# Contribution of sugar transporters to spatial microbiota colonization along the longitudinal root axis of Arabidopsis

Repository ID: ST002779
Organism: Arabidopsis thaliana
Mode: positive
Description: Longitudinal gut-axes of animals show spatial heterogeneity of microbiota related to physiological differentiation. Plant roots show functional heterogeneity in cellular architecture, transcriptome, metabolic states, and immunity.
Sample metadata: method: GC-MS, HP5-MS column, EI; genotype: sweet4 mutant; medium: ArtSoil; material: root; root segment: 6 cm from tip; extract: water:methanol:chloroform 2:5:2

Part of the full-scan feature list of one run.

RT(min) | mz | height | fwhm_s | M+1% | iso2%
19.76 | 361.1 | 2.3e3 | 2 | - | -
19.77 | 129.0 | 9.0e3 | 3 | - | -
19.77 | 201.0 | 2.0e3 | 2 | - | -
19.79 | 319.1 | 1.4e3 | 3 | - | -
19.95 | 90.0 | 1.4e3 | 2 | - | -
19.96 | 183.0 | 1.1e4 | 2 | 20 | -
19.96 | 292.1 | 7.9e3 | 2 | - | -
19.96 | 109.0 | 7.5e3 | 2 | - | -
19.96 | 102.1 | 7.1e3 | 2 | - | -
19.96 | 318.1 | 5.8e3 | 2 | - | -
19.96 | 156.0 | 5.4e3 | 2 | - | -
19.96 | 151.0 | 4.3e3 | 2 | - | -
19.96 | 85.0 | 4.2e3 | 2 | - | -
19.96 | 83.0 | 3.6e3 | 2 | - | -
19.96 | 167.0 | 3.4e3 | 2 | - | -
19.96 | 67.0 | 2.8e3 | 3 | - | -
19.96 | 195.0 | 1.6e3 | 3 | - | -
19.96 | 280.0 | 1.6e3 | 2 | - | -
19.96 | 402.9 | 1.5e3 | 2 | - | -
19.96 | 264.1 | 1.5e3 | 3 | - | -
19.96 | 241.1 | 1.3e4 | 2 | - | -
19.96 | 293.1 | 1.3e4 | 2 | 30 | -
19.96 | 435.2 | 1.2e4 | 2 | - | -
19.96 | 101.0 | 1.1e4 | 2 | - | -
19.96 | 177.0 | 9.9e3 | 2 | 20 | 19
19.96 | 142.1 | 9.1e3 | 2 | - | -
19.96 | 163.0 | 9.0e3 | 2 | 20 | -
19.96 | 145.0 | 8.9e3 | 2 | - | -
19.96 | 307.1 | 8.8e3 | 2 | 30 | 16
19.96 | 317.1 | 8.8e3 | 2 | - | -
19.96 | 346.1 | 8.7e3 | 2 | - | -
19.96 | 199.0 | 8.7e3 | 2 | 19 | -
19.96 | 81.0 | 8.5e3 | 2 | - | -
19.96 | 89.0 | 8.0e3 | 2 | - | -
19.96 | 173.0 | 7.8e3 | 2 | 21 | -
19.96 | 113.0 | 7.7e3 | 2 | - | -
19.96 | 141.0 | 7.1e3 | 2 | - | -
19.96 | 201.1 | 7.1e3 | 2 | - | -
19.96 | 255.1 | 6.9e3 | 2 | - | -
19.96 | 115.0 | 6.8e3 | 2 | - | -
19.96 | 303.1 | 6.6e3 | 2 | - | -
19.96 | 116.1 | 6.4e3 | 2 | - | -
19.96 | 265.0 | 6.4e3 | 2 | 31 | -
19.96 | 153.0 | 6.3e3 | 2 | - | -
19.96 | 139.0 | 5.4e3 | 2 | - | -
19.96 | 181.1 | 5.3e3 | 2 | - | -
19.96 | 161.0 | 4.8e3 | 2 | - | -
19.96 | 304.1 | 4.7e3 | 2 | - | -
19.96 | 202.1 | 4.6e3 | 2 | - | -
19.96 | 242.1 | 4.4e3 | 2 | - | -
19.96 | 464.2 | 4.2e3 | 2 | - | -
19.96 | 463.2 | 4.2e3 | 2 | - | -
19.96 | 343.1 | 4.1e3 | 2 | 34 | -
19.96 | 187.0 | 4.0e3 | 2 | - | -
19.96 | 359.1 | 3.9e3 | 2 | - | -
19.96 | 277.1 | 3.8e3 | 2 | - | -
19.96 | 87.0 | 3.7e3 | 2 | - | -
19.96 | 99.0 | 3.5e3 | 2 | - | -
19.96 | 275.1 | 3.5e3 | 2 | 28 | -
19.96 | 185.0 | 3.5e3 | 2 | 22 | -
19.96 | 228.1 | 3.4e3 | 2 | - | -
19.96 | 111.0 | 3.3e3 | 2 | - | -
19.96 | 373.1 | 3.3e3 | 2 | - | -
19.96 | 256.0 | 3.2e3 | 2 | - | -
19.96 | 433.2 | 3.2e3 | 2 | 33 | -
19.96 | 505.1 | 2.9e3 | 2 | 32 | 25
19.96 | 278.1 | 2.7e3 | 2 | - | -
19.96 | 377.1 | 2.4e3 | 2 | - | -
19.96 | 61.0 | 2.2e3 | 3 | - | -
19.96 | 269.0 | 2.2e3 | 2 | - | -
19.96 | 268.0 | 2.0e3 | 2 | - | -
19.96 | 379.1 | 2.0e3 | 2 | 34 | -
19.96 | 481.2 | 2.0e3 | 2 | 35 | 24
19.96 | 140.0 | 1.9e3 | 2 | - | -
19.96 | 375.1 | 1.8e3 | 2 | - | -
19.96 | 188.1 | 1.7e3 | 2 | - | -
19.96 | 125.0 | 1.7e3 | 3 | - | -
19.96 | 315.0 | 1.6e3 | 3 | - | -
19.96 | 405.0 | 1.5e3 | 3 | - | -
19.96 | 371.1 | 1.5e3 | 2 | 37 | -
19.96 | 225.0 | 1.4e3 | 2 | - | -
19.96 | 211.0 | 1.4e3 | 2 | - | -
19.96 | 295.1 | 1.3e4 | 2 | 32 | 20
19.96 | 227.1 | 1.0e4 | 2 | - | -
19.96 | 341.0 | 9.9e3 | 2 | 32 | -
19.96 | 175.0 | 7.5e3 | 2 | - | -
19.96 | 503.1 | 7.5e3 | 2 | 52 | -
19.96 | 267.0 | 6.4e3 | 2 | - | -
19.96 | 369.1 | 5.0e3 | 2 | - | -
19.96 | 349.1 | 4.8e3 | 2 | 21 | 13
19.96 | 326.9 | 4.3e3 | 2 | 36 | -
19.96 | 415.0 | 4.3e3 | 2 | - | -
19.96 | 279.1 | 4.1e3 | 2 | - | -
19.96 | 374.1 | 3.9e3 | 2 | - | -
19.96 | 335.1 | 3.7e3 | 2 | 36 | 19
19.96 | 401.0 | 3.6e3 | 2 | - | -
19.96 | 467.2 | 2.6e3 | 2 | - | -
19.96 | 154.0 | 2.5e3 | 2 | - | -
19.96 | 88.0 | 2.4e3 | 2 | - | -
19.96 | 465.2 | 2.3e3 | 2 | - | -
19.96 | 290.1 | 2.2e3 | 2 | - | -
19.96 | 370.1 | 2.2e3 | 2 | - | -
19.96 | 114.0 | 2.2e3 | 2 | - | -
19.96 | 339.0 | 2.2e3 | 2 | - | -
19.96 | 176.0 | 2.2e3 | 2 | - | -
19.96 | 402.0 | 2.1e3 | 2 | - | -
19.96 | 416.0 | 2.0e3 | 2 | - | -
19.96 | 417.1 | 2.0e3 | 2 | - | -
19.96 | 399.0 | 2.0e3 | 2 | - | -
19.96 | 182.0 | 2.0e3 | 3 | - | -
19.96 | 310.1 | 1.7e3 | 2 | - | -
19.96 | 378.1 | 1.6e3 | 2 | - | -
19.96 | 287.0 | 1.6e3 | 3 | - | -
19.96 | 489.0 | 1.4e3 | 2 | 42 | -
19.97 | 289.1 | 6.1e3 | 2 | - | -
19.97 | 324.9 | 2.5e3 | 2 | - | -
19.97 | 475.0 | 1.7e3 | 2 | 38 | -
19.97 | 270.1 | 5.2e3 | 1 | - | -
19.98 | 263.1 | 4.0e3 | 3 | - | -
20.00 | 285.1 | 2.4e3 | 2 | 33 | -
20.00 | 212.0 | 1.8e3 | 1 | - | -
20.00 | 284.1 | 5.9e3 | 2 | - | -
20.01 | 201.1 | 7.6e3 | 2 | - | -
20.01 | 329.2 | 4.6e3 | 2 | 32 | -
20.01 | 213.1 | 4.2e3 | 2 | 19 | -
20.01 | 111.1 | 4.2e3 | 2 | - | -
20.01 | 97.0 | 3.8e3 | 2 | - | -
20.01 | 83.1 | 3.6e3 | 2 | - | -
20.01 | 247.1 | 2.9e3 | 2 | - | -
20.01 | 139.1 | 2.3e3 | 2 | - | -
20.01 | 70.0 | 2.2e3 | 3 | - | -
20.01 | 84.0 | 2.1e3 | 2 | - | -
20.01 | 172.0 | 1.4e3 | 2 | - | -
20.01 | 123.1 | 1.4e3 | 2 | - | -
20.02 | 313.2 | 5.7e3 | 2 | 27 | -
20.02 | 95.0 | 2.7e3 | 2 | - | -
20.02 | 98.0 | 2.5e3 | 2 | - | -
20.02 | 297.2 | 1.7e3 | 2 | - | -
20.02 | 112.0 | 1.7e3 | 2 | - | -
20.02 | 82.0 | 1.5e3 | 2 | - | -
20.02 | 469.3 | 1.5e3 | 1 | 35 | -
20.10 | 145.1 | 4.1e3 | 2 | - | -
20.10 | 81.0 | 2.7e3 | 3 | - | -
20.10 | 231.1 | 3.6e3 | 2 | - | -
20.10 | 70.1 | 3.2e3 | 2 | - | -
20.10 | 330.2 | 2.2e3 | 2 | - | -
20.10 | 228.1 | 2.2e3 | 2 | - | -
20.10 | 171.0 | 1.9e3 | 2 | - | -
20.10 | 201.1 | 9.8e3 | 2 | 21 | -
20.10 | 313.2 | 9.0e3 | 2 | 27 | -
20.10 | 97.1 | 5.0e3 | 2 | - | -
20.10 | 213.1 | 5.0e3 | 2 | 17 | -
20.10 | 132.0 | 4.5e3 | 2 | - | -
20.10 | 169.1 | 4.2e3 | 2 | - | -
20.10 | 159.0 | 4.0e3 | 2 | 20 | -
20.10 | 247.1 | 3.5e3 | 2 | - | -
20.10 | 113.0 | 3.5e3 | 2 | - | -
20.10 | 246.1 | 2.9e3 | 2 | - | -
20.10 | 84.0 | 2.8e3 | 2 | - | -
20.10 | 91.0 | 2.8e3 | 3 | - | -
20.10 | 229.1 | 2.7e3 | 2 | - | -
20.10 | 139.1 | 2.6e3 | 2 | - | -
20.10 | 99.1 | 2.4e3 | 3 | - | -
20.10 | 469.4 | 2.3e3 | 2 | 29 | 12
20.10 | 172.0 | 2.3e3 | 2 | - | -
20.10 | 215.1 | 2.2e3 | 2 | - | -
20.10 | 170.1 | 2.1e3 | 2 | - | -
20.10 | 123.1 | 1.9e3 | 2 | - | -
20.11 | 71.1 | 5.2e3 | 3 | - | -
20.11 | 83.1 | 5.1e3 | 2 | - | -
20.11 | 85.1 | 3.8e3 | 3 | - | -
20.11 | 143.0 | 3.5e3 | 3 | - | -
20.11 | 156.0 | 3.2e3 | 2 | - | -
20.11 | 157.0 | 3.1e3 | 3 | - | -
20.11 | 112.1 | 3.1e3 | 2 | - | -
20.11 | 297.2 | 2.4e3 | 2 | 28 | -
20.11 | 173.0 | 2.2e3 | 3 | - | -
20.11 | 116.0 | 2.1e3 | 3 | - | -
20.11 | 82.0 | 2.0e3 | 3 | - | -
20.11 | 117.0 | 7.9e3 | 3 | - | -
20.11 | 111.1 | 7.2e3 | 2 | - | -
20.11 | 329.2 | 6.5e3 | 2 | - | -
20.11 | 98.0 | 4.0e3 | 2 | - | -
20.11 | 95.1 | 3.9e3 | 2 | - | -
20.11 | 109.0 | 2.7e3 | 3 | - | -
20.11 | 206.1 | 2.1e3 | 2 | - | -
20.11 | 230.0 | 1.5e3 | 2 | - | -
20.11 | 154.1 | 1.5e3 | 2 | - | -
20.11 | 245.0 | 1.4e3 | 3 | - | -
20.11 | 129.0 | 9.0e3 | 3 | - | -
20.11 | 185.0 | 5.6e3 | 2 | 18 | 13
20.11 | 205.1 | 5.4e3 | 2 | - | -
20.11 | 421.1 | 2.2e3 | 2 | 25 | -
20.11 | 367.3 | 1.8e3 | 2 | 27 | 27
20.11 | 72.0 | 1.8e3 | 6 | - | -
20.11 | 386.2 | 2.1e3 | 2 | 38 | -
20.11 | 296.2 | 1.7e3 | 2 | - | -
20.14 | 181.0 | 1.6e3 | 2 | - | -
20.14 | 182.0 | 1.7e3 | 2 | - | -
20.15 | 233.0 | 1.6e3 | 2 | - | -
